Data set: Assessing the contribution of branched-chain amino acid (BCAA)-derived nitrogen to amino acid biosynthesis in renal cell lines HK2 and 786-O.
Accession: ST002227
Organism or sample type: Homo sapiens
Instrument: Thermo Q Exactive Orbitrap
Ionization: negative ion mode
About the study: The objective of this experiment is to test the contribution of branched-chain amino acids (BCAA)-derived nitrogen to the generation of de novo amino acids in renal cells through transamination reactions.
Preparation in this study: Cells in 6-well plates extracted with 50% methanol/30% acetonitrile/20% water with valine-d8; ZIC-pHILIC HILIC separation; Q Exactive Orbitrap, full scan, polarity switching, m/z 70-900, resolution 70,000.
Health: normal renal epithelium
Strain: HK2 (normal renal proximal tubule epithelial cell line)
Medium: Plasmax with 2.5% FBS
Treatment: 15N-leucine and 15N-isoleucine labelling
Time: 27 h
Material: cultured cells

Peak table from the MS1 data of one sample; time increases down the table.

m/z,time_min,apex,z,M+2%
95.980,19.76,2.6e5,-,-
76.970,19.76,1.7e5,-,-
288.886,19.76,9.8e4,-,-
138.019,19.78,4.9e5,-,-
152.926,19.81,5.6e4,-,-
125.900,19.83,1.2e5,-,-
138.019,19.85,5.1e5,-,-
146.965,19.87,6.5e5,-,-
96.977,19.92,1.9e5,-,-
125.900,19.92,1.3e5,-,-
120.972,19.94,3.4e5,-,-
105.936,20.00,5.0e5,-,-
107.934,20.00,2.4e5,-,-
121.029,20.02,5.9e5,-,-
138.019,20.02,5.1e5,-,-
84.009,20.02,4.8e5,-,-
146.965,20.05,6.4e5,-,-
89.024,20.07,1.9e5,-,-
115.003,20.07,7.1e4,-,-
143.915,20.09,2.0e5,-,-
196.903,20.09,1.6e5,-,-
118.926,20.09,8.7e4,-,-
157.123,20.13,8.2e5,-,-
105.936,20.13,4.9e5,-,-
80.917,20.13,2.0e5,-,-
107.934,20.15,2.4e5,-,-
76.970,20.17,1.8e5,-,-
98.967,20.22,6.3e4,-,-
125.900,20.24,1.3e5,-,-
105.936,20.26,4.9e5,-,-
118.009,20.26,1.3e5,-,-
156.942,20.28,7.7e5,-,-
96.969,20.30,8.5e5,-,-
146.965,20.30,5.6e5,-,-
121.029,20.35,6.4e5,-,-
138.019,20.35,4.8e5,-,-
78.919,20.35,1.7e5,-,-
95.980,20.37,2.6e5,-,-
80.917,20.37,1.9e5,-,-
102.056,20.37,1.9e5,-,-
125.900,20.37,1.4e5,-,-
96.960,20.37,9.4e4,-,-
138.019,20.43,5.2e5,-,-
76.970,20.43,1.7e5,-,-
115.003,20.43,7.6e4,-,-
95.980,20.48,2.7e5,-,-
78.919,20.48,1.4e5,-,-
84.009,20.50,4.3e5,-,-
152.035,20.50,1.7e5,-,-
76.970,20.50,1.6e5,-,-
120.972,20.54,4.1e5,-,-
134.961,20.54,2.3e5,-,-
125.899,20.54,1.3e5,-,-
219.166,20.56,5.3e4,-,-
190.918,20.58,7.0e4,-,-
95.980,20.69,2.5e5,-,-
115.003,20.69,7.2e4,-,-
194.951,20.69,5.4e4,-,-
168.960,20.72,1.0e5,-,-
164.939,20.72,7.6e4,-,-
154.959,20.72,7.2e4,-,-
96.977,20.76,2.0e5,-,-
116.035,20.76,6.4e4,-,-
148.961,20.76,6.3e4,-,-
157.123,20.78,8.3e5,-,-
96.969,20.78,7.8e5,-,-
172.969,20.78,1.8e5,-,-
191.019,20.78,1.7e5,-,-
121.029,20.83,6.4e5,-,-
125.900,20.83,1.3e5,-,-
138.019,20.85,4.9e5,-,-
96.969,20.87,7.9e5,-,-
143.915,20.87,1.9e5,-,-
99.925,20.87,1.1e5,-,-
95.980,20.89,2.6e5,-,-
165.019,20.91,2.5e5,-,-
256.890,20.91,9.2e4,-,-
96.969,20.95,7.3e5,-,-
96.977,20.95,2.0e5,-,-
146.965,20.98,5.6e5,-,-
146.965,21.04,6.6e5,-,-
138.019,21.04,5.1e5,-,-
78.919,21.04,1.7e5,-,-
157.123,21.06,8.5e5,-,-
138.019,21.11,5.2e5,-,-
123.902,21.11,4.3e5,-,-
107.934,21.11,2.6e5,-,-
76.970,21.11,1.7e5,-,-
105.936,21.19,7.2e5,-,-
96.969,21.30,6.6e5,-,-
156.942,21.30,5.3e5,-,-
80.917,21.30,2.6e5,-,-
272.882,21.30,2.3e5,-,-
235.121,21.30,9.2e4,-,-
355.187,21.32,5.7e4,-,-
123.902,21.34,6.8e5,-,-
167.851,21.34,4.5e5,-,-
107.934,21.34,4.0e5,-,-
95.980,21.34,2.8e5,-,-
78.919,21.34,2.3e5,-,-
142.917,21.34,1.8e5,-,-
286.238,21.39,5.2e4,-,-
96.969,21.41,6.0e5,-,-
138.019,21.41,5.6e5,-,-
219.163,21.43,7.3e4,-,-
121.029,21.45,6.4e5,-,-
76.970,21.45,1.6e5,-,-
169.849,21.47,6.8e5,-,-
167.851,21.54,5.5e5,-,-
80.917,21.56,2.5e5,-,-
169.849,21.58,8.2e5,-,-
107.934,21.58,5.4e5,-,-
156.942,21.58,3.5e5,-,-
138.019,21.63,5.6e5,-,-
144.975,21.63,5.4e5,-,-
96.969,21.63,5.1e5,-,-
84.009,21.67,3.8e5,-,-
125.900,21.69,2.6e5,-,-
80.917,21.69,2.4e5,-,-
78.919,21.69,2.3e5,-,-
121.029,21.71,6.2e5,-,-
138.019,21.71,5.6e5,-,-
84.009,21.71,4.3e5,-,-
123.902,21.73,7.2e5,-,-
83.036,21.76,7.0e4,-,-
205.159,21.78,3.0e5,1,-
80.917,21.82,2.3e5,-,-
169.849,21.91,7.6e5,-,-
167.851,21.91,5.7e5,-,-
76.970,21.91,1.6e5,-,-
123.902,21.93,7.1e5,-,-
84.009,21.93,4.5e5,-,-
102.056,21.93,1.8e5,-,-
167.851,22.03,5.0e5,-,-
125.900,22.06,2.6e5,-,-
219.164,22.08,8.3e4,-,-
84.009,22.10,4.5e5,-,-
138.019,22.12,5.9e5,-,-
118.918,22.14,9.6e4,-,-
121.029,22.16,6.2e5,-,-
102.056,22.19,1.8e5,-,-
78.919,22.23,1.7e5,-,-
107.934,22.25,5.9e5,-,-
84.009,22.25,4.2e5,-,-
76.970,22.25,1.5e5,-,-
341.868,22.25,6.3e4,-,-
167.851,22.32,4.6e5,-,-
311.890,22.34,7.2e4,-,-
219.186,22.38,7.9e4,-,-
414.845,22.38,5.7e4,-,-
84.009,22.43,4.4e5,-,-
76.970,22.45,1.4e5,-,-
138.019,22.56,5.4e5,-,-
84.009,22.69,4.3e5,-,-
76.970,22.69,1.5e5,-,-
138.019,22.71,5.7e5,-,-
144.975,22.71,5.0e5,-,-
118.918,22.71,1.3e5,-,-
84.009,22.79,4.4e5,-,-
121.029,22.86,6.2e5,-,-
76.970,22.88,1.4e5,-,-
344.876,22.88,9.4e4,-,-
138.019,22.95,5.9e5,-,-
84.009,22.97,4.5e5,-,-
76.970,22.97,1.5e5,-,-
118.918,22.97,9.5e4,-,-
417.854,23.05,6.9e4,-,-
107.934,23.08,6.4e5,-,-
103.999,23.08,2.0e5,-,-
123.902,23.10,7.5e5,-,-
138.019,23.10,5.9e5,-,-
84.009,23.10,4.5e5,-,-
76.970,23.12,1.7e5,-,-
219.163,23.18,8.0e4,-,-
138.019,23.21,6.2e5,-,-
84.009,23.21,4.4e5,-,-
125.900,23.21,2.7e5,-,-
103.999,23.21,1.9e5,-,-
121.029,23.23,6.1e5,-,-
219.185,23.23,8.8e4,-,-
76.970,23.25,1.5e5,-,-
219.184,23.31,8.6e4,-,-
146.965,23.33,6.4e5,-,-
121.029,23.33,6.2e5,-,-
154.947,23.35,5.2e5,-,-
84.009,23.35,5.1e5,-,-
219.209,23.40,5.5e4,-,-
121.029,23.42,6.0e5,-,-
171.138,23.48,4.2e5,-,-
121.029,23.51,6.1e5,-,-
146.965,23.55,8.4e5,-,-
84.009,23.61,4.2e5,-,-
76.970,23.64,1.5e5,-,-
219.185,23.70,7.9e4,-,-
138.019,23.74,5.7e5,-,-
125.900,23.74,2.5e5,-,-
154.947,23.79,5.0e5,-,-
114.936,23.79,2.2e5,-,-
76.970,23.79,1.6e5,-,-
118.918,23.81,6.2e4,-,-
98.024,23.85,2.1e5,-,-
123.902,23.96,7.2e5,-,-
146.965,23.98,6.6e5,-,-
154.947,24.07,4.6e5,-,-
94.992,24.07,1.4e5,-,-
84.009,24.13,4.3e5,-,-
76.970,24.15,1.6e5,-,-
125.900,24.22,2.5e5,-,-
219.206,24.24,5.3e4,-,-
138.019,24.28,5.9e5,-,-
123.902,24.30,7.7e5,-,-
107.934,24.30,5.5e5,-,-
219.165,24.52,6.7e4,-,-
219.142,24.52,5.6e4,-,-
121.029,24.54,6.3e5,-,-
138.019,24.54,6.0e5,-,-
76.970,24.54,1.5e5,-,-
144.975,24.56,4.4e5,-,-
138.019,24.65,6.4e5,-,-
76.970,24.65,1.6e5,-,-
107.934,24.67,5.8e5,-,-
98.024,24.71,2.1e5,-,-
123.902,24.73,7.1e5,-,-
107.934,24.82,4.9e5,-,-
123.902,24.93,6.3e5,-,-
138.019,24.93,5.9e5,-,-
